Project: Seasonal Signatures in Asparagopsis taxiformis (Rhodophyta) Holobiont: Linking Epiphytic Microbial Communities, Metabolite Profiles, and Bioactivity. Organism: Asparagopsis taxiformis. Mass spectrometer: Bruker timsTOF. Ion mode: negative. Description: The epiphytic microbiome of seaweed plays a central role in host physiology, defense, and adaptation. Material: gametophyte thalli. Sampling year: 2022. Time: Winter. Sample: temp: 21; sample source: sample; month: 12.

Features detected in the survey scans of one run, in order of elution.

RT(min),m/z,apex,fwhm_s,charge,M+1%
7.07,202.8360,1.9e3,6,-,-
7.07,352.8640,1.2e3,9,-,-
7.09,353.2004,2.4e3,4,-,-
7.11,628.7507,2.9e3,5,-,-
7.11,441.6704,1.8e3,12,-,-
7.13,626.7522,3.8e3,6,-,-
7.13,624.7546,2.8e3,6,-,-
7.13,195.1392,2.1e3,6,-,-
7.15,574.5401,3.5e3,5,-,-
7.15,560.0341,2.6e3,10,-,-
7.17,624.4841,4.2e3,6,-,-
7.17,696.5160,4.0e3,7,-,-
7.17,612.4958,3.9e3,6,-,-
7.17,688.5312,3.4e3,6,-,-
7.17,286.8208,3.1e3,6,-,-
7.17,556.0355,2.8e3,7,-,-
7.17,351.0461,2.8e3,6,-,-
7.17,170.8451,2.7e3,159,-,-
7.17,674.5166,2.3e3,6,-,-
7.20,166.9175,4.3e3,38,-,-
7.20,164.9195,4.0e3,40,-,-
7.20,235.1341,2.5e3,8,-,-
7.22,430.7595,4.3e3,9,-,-
7.22,350.8518,4.0e3,7,-,-
7.22,454.6413,3.9e3,6,-,-
7.22,458.6379,3.7e3,7,-,-
7.22,354.8473,3.6e3,7,-,-
7.22,575.7318,3.4e3,6,-,-
7.22,424.7172,3.2e3,6,-,-
7.22,716.4606,2.9e3,8,-,-
7.22,456.6757,2.9e3,9,-,-
7.22,708.4693,2.4e3,6,-,-
7.22,573.7332,2.3e3,6,-,-
7.25,286.7397,4.2e3,13,-,-
7.25,668.4749,3.5e3,7,-,-
7.25,662.4812,3.5e3,7,-,-
7.25,628.7671,2.6e3,7,-,-
7.25,284.7416,2.0e3,14,-,-
7.25,340.8315,1.8e3,7,-,-
7.25,448.7525,1.4e3,6,-,-
7.27,718.5430,2.3e3,11,-,-
7.27,420.6591,2.2e3,7,-,-
7.27,418.6610,2.1e3,6,-,-
7.27,317.0046,1.8e3,6,-,-
7.27,366.7277,1.6e3,7,-,-
7.27,644.7042,1.4e3,7,-,-
7.29,716.5447,3.1e3,15,-,-
7.29,714.5467,2.7e3,8,-,-
7.29,352.9817,1.9e3,5,-,-
7.29,140.9381,1.4e3,22,-,-
7.31,158.8449,1.6e3,7,-,-
7.31,295.2284,1.3e3,7,-,-
7.33,383.2441,2.3e3,10,-,-
7.33,352.8626,1.3e3,25,-,-
7.35,202.8359,4.2e3,7,-,-
7.36,398.9284,1.3e3,4,-,-
7.38,257.2485,2.0e3,4,-,-
7.38,396.9305,1.6e3,4,-,-
7.40,225.1862,4.0e3,5,-,-
7.42,478.9013,1.4e3,4,-,-
7.42,565.1306,1.3e3,6,-,-
7.42,138.9104,1.1e3,13,-,-
7.44,556.7471,2.7e3,10,-,-
7.44,516.7441,1.8e3,4,-,-
7.45,385.2952,2.8e3,4,-,-
7.45,524.6836,2.8e3,9,-,-
7.45,432.8305,2.8e3,7,-,-
7.45,174.8411,2.7e3,107,-,-
7.45,430.8331,2.5e3,5,-,-
7.45,430.7422,2.1e3,4,-,-
7.45,428.7445,2.0e3,5,-,-
7.47,653.3012,2.7e3,4,-,-
7.47,522.6856,2.3e3,5,-,-
7.47,518.7425,1.7e3,9,-,-
7.47,194.9059,1.6e3,78,-,-
7.49,246.8259,3.0e3,7,-,-
7.49,544.9248,2.8e3,4,-,-
7.49,546.9211,2.7e3,4,-,-
7.49,652.5694,2.4e3,25,-,-
7.49,650.5711,2.0e3,29,-,-
7.49,654.5672,1.8e3,15,-,-
7.49,670.9763,1.7e3,6,-,-
7.51,337.2057,3.6e3,6,-,-
7.51,558.7446,2.8e3,11,-,-
7.51,248.8241,2.4e3,6,-,-
7.51,382.8782,2.3e3,9,-,-
7.51,560.7426,2.2e3,9,-,-
7.51,154.0635,2.0e3,9,-,-
7.51,418.6607,1.7e3,8,-,-
7.53,796.4535,4.2e3,11,-,-
7.53,496.6715,4.0e3,15,-,-
7.53,752.5034,3.8e3,33,-,-
7.53,750.5055,3.2e3,39,-,-
7.53,792.4571,2.7e3,11,-,-
7.53,748.5080,2.0e3,36,-,-
7.53,542.6599,1.9e3,12,-,-
7.53,754.5028,1.6e3,28,-,-
7.53,690.5243,1.6e3,11,-,-
7.55,794.4551,4.2e3,13,-,-
7.55,492.6755,4.1e3,14,-,-
7.55,798.4518,2.5e3,14,-,-
7.55,534.6676,2.2e3,18,-,-
7.55,652.9811,2.1e3,22,-,-
7.55,702.5134,1.5e3,13,-,-
7.55,552.6795,1.4e3,6,-,-
7.55,842.4402,1.4e3,8,-,-
7.57,688.9569,1.5e3,19,-,-
7.57,280.8281,1.4e3,4,-,-
7.58,286.8911,1.4e3,15,-,-
7.60,472.7543,4.3e3,8,-,-
7.64,297.2436,2.4e3,19,-,-
7.66,890.3365,4.1e3,5,-,-
7.66,888.3389,4.1e3,4,-,-
7.66,892.3338,3.5e3,5,-,-
7.66,780.8926,2.0e3,13,-,-
7.67,303.0329,3.6e3,5,-,-
7.67,301.0347,3.4e3,5,-,-
7.67,558.6041,2.6e3,9,-,-
7.67,313.2388,2.1e3,14,-,-
7.69,560.6031,2.8e3,6,-,-
7.69,736.9429,2.5e3,14,-,-
7.69,700.9666,2.2e3,16,-,-
7.69,734.9424,2.0e3,19,-,-
7.71,315.1965,2.1e3,4,-,-
7.71,698.9677,2.1e3,19,-,-
7.71,284.7411,1.7e3,19,-,-
7.74,321.2105,3.0e3,4,-,-
7.74,648.9489,1.7e3,6,-,-
7.74,684.9248,1.6e3,6,-,-
7.78,573.0553,1.7e3,7,-,-
7.78,828.8793,1.6e3,10,-,-
7.78,571.0558,1.4e3,5,-,-
7.78,286.8907,1.4e3,14,-,-
7.80,746.9548,3.3e3,15,-,-
7.80,616.6099,2.1e3,35,-,-
7.80,618.6080,2.0e3,37,-,-
7.80,614.6116,1.3e3,9,-,-
7.82,263.1653,3.6e3,6,-,-
7.82,826.8804,1.9e3,15,-,-
7.82,246.8986,1.8e3,85,-,-
7.82,260.8416,1.5e3,22,-,-
7.82,620.6046,1.3e3,6,-,-
7.84,782.9306,3.3e3,14,-,-
7.84,575.0704,1.4e3,8,-,-
7.84,221.1548,1.4e3,9,-,-
7.84,609.0372,1.1e3,7,-,-
7.86,600.7556,2.4e3,5,-,-
7.88,424.8886,1.9e3,5,-,-
7.88,242.7892,1.4e3,9,-,-
7.90,247.1707,2.5e3,6,-,-
7.92,588.6690,3.3e3,6,-,-
7.92,594.6636,3.2e3,6,-,-
7.98,594.5635,3.2e3,7,-,-
7.98,592.5660,2.9e3,7,-,-
7.98,596.5615,2.1e3,6,-,-
7.98,512.7562,2.1e3,5,-,-
7.98,654.9965,1.6e3,13,-,-
7.98,690.9734,1.5e3,7,-,-
8.00,180.9263,1.5e3,21,-,-
8.02,574.6008,3.7e3,7,-,-
8.02,576.5977,3.3e3,7,-,-
8.02,560.6024,2.8e3,8,-,-
8.02,236.7561,2.7e3,16,-,-
8.02,766.4266,2.4e3,8,-,-
8.02,284.7415,2.4e3,17,-,-
8.02,572.6020,1.7e3,5,-,-
8.02,692.9697,1.4e3,6,-,-
8.04,558.6045,3.2e3,6,-,-
8.04,242.7497,3.1e3,9,-,-
8.04,682.5037,2.9e3,7,-,-
8.04,688.4984,2.7e3,6,-,-
8.04,288.7379,2.0e3,59,-,-
8.04,158.9393,1.6e3,20,-,-
8.04,208.9085,1.4e3,20,-,-
8.06,277.2177,3.4e3,11,-,-
8.09,138.8753,2.7e3,87,-,-
8.09,602.7702,1.2e3,4,-,-
8.18,100.9860,1.0e3,7,-,-
8.20,391.1595,2.9e3,4,-,-
8.20,624.4986,2.0e3,4,-,-
8.20,140.9378,1.0e3,12,-,-
8.23,666.0608,3.7e3,5,-,-
8.23,734.9272,2.7e3,11,-,-
8.23,698.9520,1.7e3,7,-,-
8.23,696.9540,1.7e3,9,-,-
8.23,116.9727,1.3e3,13,-,-
8.23,776.8786,1.3e3,6,-,-
8.25,732.9294,2.3e3,23,-,-
8.25,242.7903,1.4e3,35,-,-
8.25,240.7919,1.1e3,11,-,-
8.27,778.8774,1.7e3,12,-,-
8.29,608.9150,2.5e3,13,-,-
8.29,136.8777,2.1e3,97,-,-
8.31,606.9168,2.6e3,13,-,-
8.31,186.9265,2.0e3,36,-,-
8.31,814.8517,1.2e3,7,-,-
8.33,650.5366,1.6e3,16,-,-
8.36,144.9650,1.7e3,96,-,-
8.38,443.1417,2.4e3,43,-,-
8.38,535.1710,2.3e3,6,-,-
8.40,341.2703,2.0e3,18,-,-
8.42,184.8638,2.7e3,86,-,-
8.42,409.2243,1.9e3,5,-,-
8.43,303.2339,2.9e3,7,-,-
8.43,345.2833,1.5e3,13,-,-
8.45,688.8415,4.2e3,8,-,-
8.45,686.8430,2.8e3,13,-,-
8.45,690.8404,2.1e3,6,-,-
8.45,430.2499,1.4e3,36,-,-
8.45,826.8654,1.1e3,9,-,-
8.47,511.3286,1.7e3,16,-,-
8.49,802.8951,1.9e3,15,-,-
8.51,288.7790,3.3e3,40,-,-
8.51,800.8987,2.8e3,16,-,-
8.51,764.9214,2.1e3,15,-,-
8.51,327.1802,1.3e3,17,-,-
8.51,718.9338,1.3e3,8,-,-
8.51,290.7762,1.2e3,5,-,-
8.53,343.2680,2.3e3,79,-,-
8.53,469.2372,2.0e3,114,-,-
8.53,754.9100,2.0e3,16,-,-
8.53,223.1346,1.6e3,14,-,-
8.58,489.2691,2.1e3,88,-,-
8.58,411.2585,1.4e3,14,-,-
8.60,433.3329,3.3e3,6,-,-
8.60,134.9733,1.7e3,70,-,-
8.62,329.2123,2.8e3,5,-,-
8.62,270.2526,1.9e3,24,-,-
8.62,403.2893,1.4e3,17,-,-
8.64,508.7264,2.3e3,5,-,-
8.66,346.9285,1.5e3,14,-,-
8.66,138.9406,1.2e3,16,-,-
8.68,195.1392,1.5e3,6,-,-
8.70,525.3437,3.2e3,28,-,-
8.70,348.9261,1.5e3,11,-,-
8.74,429.2478,4.3e3,68,-,-
8.74,365.2190,1.9e3,38,-,-
8.74,116.9726,1.8e3,58,-,-
8.74,327.1796,1.2e3,9,-,-
8.77,334.3120,3.9e3,6,-,-
8.77,284.2603,3.3e3,61,-,-
8.77,481.3325,2.7e3,6,-,-
8.77,522.3842,1.7e3,17,-,-
8.80,319.2288,3.8e3,10,-,-
8.80,341.2701,3.7e3,7,-,-
8.80,380.8893,1.5e3,11,-,-
8.82,534.3815,1.8e3,18,-,-
8.84,305.2489,2.5e3,14,-,-
8.84,368.3176,1.7e3,7,-,-
8.84,127.0015,1.6e3,18,-,-
8.84,462.6692,1.3e3,6,-,-
8.87,186.9265,1.4e3,26,-,-
8.91,360.9441,2.3e3,16,-,-
8.91,362.9414,1.8e3,15,-,-
8.94,373.2028,2.9e3,6,-,-
8.94,411.2580,2.8e3,72,-,-
8.94,396.9021,2.4e3,23,-,-
8.94,672.2936,2.4e3,23,-,-
8.94,444.1770,2.2e3,25,-,-
8.94,658.2783,2.2e3,23,-,-
8.94,256.8460,2.2e3,112,-,-
8.94,896.5424,2.1e3,6,-,-
8.94,398.8997,1.6e3,14,-,-
8.96,729.6261,4.1e3,7,1,56
8.96,313.1923,3.9e3,7,-,-
8.96,663.5054,3.4e3,7,1,59
8.96,394.9052,2.7e3,23,-,-
8.96,260.8420,2.3e3,108,-,-
8.96,411.1698,2.0e3,162,-,-
8.96,621.4058,2.0e3,6,-,-
8.96,681.3216,1.7e3,28,-,-
8.96,238.9128,1.6e3,67,-,-
8.98,411.0186,4.0e3,7,-,-
8.98,415.0137,3.3e3,7,-,-
8.98,154.9475,2.1e3,95,-,-
8.98,496.2825,1.9e3,35,-,-
8.98,355.3225,1.7e3,6,-,-
8.98,764.9223,1.6e3,8,-,-
8.98,422.9628,1.3e3,15,-,-
9.01,172.9583,2.0e3,84,-,-
9.01,517.2911,1.5e3,21,-,-
9.01,420.9637,1.5e3,20,-,-
9.01,556.3013,1.2e3,17,-,-
9.03,457.0422,4.1e3,6,-,-
9.03,487.1934,2.2e3,73,-,-
9.03,702.3306,1.9e3,31,-,-
9.03,369.2811,1.5e3,50,-,-
9.03,376.9569,1.5e3,15,-,-
9.03,332.2953,1.3e3,10,-,-
9.03,434.9812,1.2e3,10,-,-
9.05,465.2248,2.4e3,77,-,-
9.05,654.4876,1.8e3,8,-,-
9.05,425.1860,1.6e3,32,-,-
9.08,842.4936,4.2e3,72,1,49
9.08,476.2761,2.2e3,32,-,-
9.08,666.3037,1.9e3,39,-,-
9.08,521.2205,1.4e3,20,-,-
9.08,412.9151,1.4e3,7,-,-
9.10,301.2177,4.0e3,6,-,-
9.10,408.9209,3.1e3,22,-,-
9.10,489.3017,2.0e3,8,-,-
9.10,903.5172,1.6e3,24,-,-
9.10,470.9382,1.2e3,15,-,-
9.13,410.9179,2.6e3,23,-,-
9.13,477.3589,1.9e3,6,-,-
9.16,465.3375,3.2e3,31,-,-
9.16,442.8821,1.5e3,10,-,-
9.18,902.5143,3.0e3,78,-,-
9.18,140.9381,2.5e3,22,-,-
9.18,455.2716,2.5e3,25,-,-
9.18,489.1906,2.3e3,72,-,-
9.21,444.8794,2.0e3,18,-,-
9.27,460.3465,2.8e3,10,-,-
9.27,422.9366,2.4e3,21,-,-
9.27,424.9337,2.1e3,25,-,-
9.27,420.9403,1.2e3,10,-,-
9.29,484.9542,1.9e3,18,-,-
9.32,415.3080,3.2e3,11,-,-
9.32,599.5445,2.7e3,15,-,-
9.32,470.9134,1.9e3,22,-,-
9.35,879.4731,3.1e3,69,-,-
9.35,458.8949,2.1e3,25,-,-
9.35,456.8976,1.8e3,20,-,-
9.37,436.9524,2.2e3,19,-,-
9.37,438.9493,2.1e3,20,-,-
9.37,463.3222,2.0e3,8,-,-
9.37,186.9264,1.3e3,10,-,-
9.37,482.9575,1.3e3,22,-,-
9.40,299.0272,3.2e3,12,-,-
9.40,447.2372,3.2e3,59,-,-
9.40,481.3326,3.0e3,15,-,-
9.40,496.9731,1.6e3,14,-,-
9.40,498.9701,1.3e3,15,-,-
9.43,472.9110,2.0e3,22,-,-
9.43,345.2835,1.4e3,12,-,-
9.43,474.9071,1.4e3,12,-,-
9.46,495.3179,2.0e3,13,-,-
9.46,591.4633,1.6e3,55,-,-
9.46,555.3907,1.5e3,9,-,-
9.49,650.5369,2.6e3,13,-,-
9.49,686.5150,2.0e3,9,-,-
9.49,532.9310,1.4e3,14,-,-
9.52,507.3702,2.5e3,16,-,-
9.52,484.9292,1.8e3,14,-,-
9.52,282.2808,1.6e3,49,-,-
9.52,486.9260,1.6e3,16,-,-
9.52,652.2872,1.6e3,7,-,-
9.55,441.0474,4.2e3,7,-,-
9.55,715.4586,1.7e3,18,-,-
9.55,450.9680,1.6e3,11,-,-
9.58,297.2798,3.7e3,11,-,-
9.58,720.2967,2.5e3,9,-,-
9.61,395.3166,3.8e3,7,-,-
9.61,138.9401,2.1e3,20,-,-
9.70,625.5598,3.3e3,9,-,-
9.70,653.4292,2.2e3,22,-,-
9.73,563.2486,1.8e3,50,-,-
9.73,511.2606,1.4e3,55,-,-
9.73,696.6149,1.3e3,20,-,-
9.79,478.3543,4.1e3,9,-,-
9.79,666.3031,3.5e3,20,-,-
9.79,305.0033,2.8e3,16,-,-
9.79,345.0161,2.5e3,16,-,-
9.82,332.2965,4.2e3,18,-,-
9.82,536.2948,3.0e3,15,-,-
9.85,488.2577,3.5e3,9,-,-
9.85,612.2730,2.2e3,7,-,-
9.85,435.2970,2.2e3,116,-,-
9.88,473.2827,3.8e3,11,-,-
9.88,649.3854,3.7e3,9,-,-
9.91,725.4430,2.5e3,13,-,-
9.91,457.2583,1.5e3,33,-,-
9.94,1002.3522,2.0e3,37,-,-
9.97,516.3700,4.2e3,13,1,41
9.97,591.3379,1.2e3,19,-,-
10.00,480.3781,2.0e3,17,-,-
10.00,421.2815,1.8e3,81,-,-
10.00,466.3100,1.5e3,34,-,-
10.00,1026.3960,1.3e3,17,-,-
10.04,397.3326,3.7e3,11,-,-
10.04,505.3893,1.9e3,8,-,-
10.10,481.3030,2.5e3,133,-,-
10.10,731.3930,1.9e3,11,-,-
10.10,767.3700,1.4e3,13,-,-
10.13,406.2885,2.9e3,56,-,-
10.13,239.0607,2.8e3,15,-,-
10.13,665.5371,2.0e3,110,-,-
10.13,917.6195,1.4e3,9,-,-
10.16,583.2006,3.6e3,8,-,-
10.16,126.9221,3.3e3,80,-,-
10.16,587.1975,3.3e3,8,-,-
10.16,953.5970,2.5e3,21,1,68
10.16,221.1549,2.4e3,129,-,-
10.16,658.4991,1.9e3,25,-,-
10.16,442.2653,1.9e3,62,-,-
10.16,729.3949,1.9e3,9,-,-
10.16,721.4983,1.4e3,47,-,-
10.19,720.2970,3.6e3,13,-,-
10.19,963.6270,2.9e3,17,1,58
10.19,328.2866,2.5e3,8,-,-
